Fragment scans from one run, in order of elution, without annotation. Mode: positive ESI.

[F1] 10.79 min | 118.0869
116.973 13
117.079 4
117.961 25
118.054 7
118.087 100

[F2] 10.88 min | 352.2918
85.097 7
86.096 16
135.115 9
184.075 100
185.077 7
225.966 5
254.959 6
264.266 84
265.271 12
296.888 6
343.286 8
343.786 11
344.290 13
350.206 8

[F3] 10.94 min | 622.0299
115.968 9
208.956 6
211.065 6
233.174 8
233.924 8
245.933 7
310.301 7
327.965 6
580.023 7
596.026 7
619.364 52
619.418 18
620.371 18
622.028 100

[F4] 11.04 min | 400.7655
184.076 80
210.069 14
221.083 14
230.932 20
293.149 13
376.821 14
378.018 14
380.256 14
381.271 25
389.255 100
389.743 30
390.272 39
390.750 16
391.760 14

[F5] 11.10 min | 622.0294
138.068 13
188.074 13
190.903 29
327.332 15
330.848 15
331.957 12
477.978 26
485.378 16
504.691 15
573.357 16
618.853 17
619.363 100
620.372 27
622.028 85

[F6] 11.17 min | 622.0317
148.983 11
233.173 10
261.896 9
272.197 9
287.954 10
290.102 8
331.953 18
342.185 13
349.012 9
540.003 14
578.875 10
618.415 14
619.367 100
620.356 20

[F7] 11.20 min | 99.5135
88.005 14
97.010 100
98.008 13

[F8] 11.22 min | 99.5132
74.938 6
74.951 6
88.004 41
89.008 17
89.027 12
93.949 9
97.011 100

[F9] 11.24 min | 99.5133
88.005 15
92.085 23
97.011 100
97.051 16
98.012 17

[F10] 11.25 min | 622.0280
115.967 9
169.083 10
175.136 10
208.914 9
248.165 9
290.938 9
302.208 10
341.274 10
478.978 9
501.848 12
573.363 13
619.370 99
620.373 51
622.029 100

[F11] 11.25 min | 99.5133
84.945 24
88.007 98
93.947 30
97.007 100

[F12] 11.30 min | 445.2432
90.977 11
157.016 11
166.076 12
208.068 10
242.959 9
254.104 9
344.785 20
362.768 9
399.240 20
427.910 9
443.196 10
443.293 11
443.337 38
445.240 100

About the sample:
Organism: Mus musculus
MS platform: maXis
Preparation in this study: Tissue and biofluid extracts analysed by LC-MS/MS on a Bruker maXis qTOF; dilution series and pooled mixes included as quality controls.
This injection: material: serum; treatment: saline, Streptococcus
Title: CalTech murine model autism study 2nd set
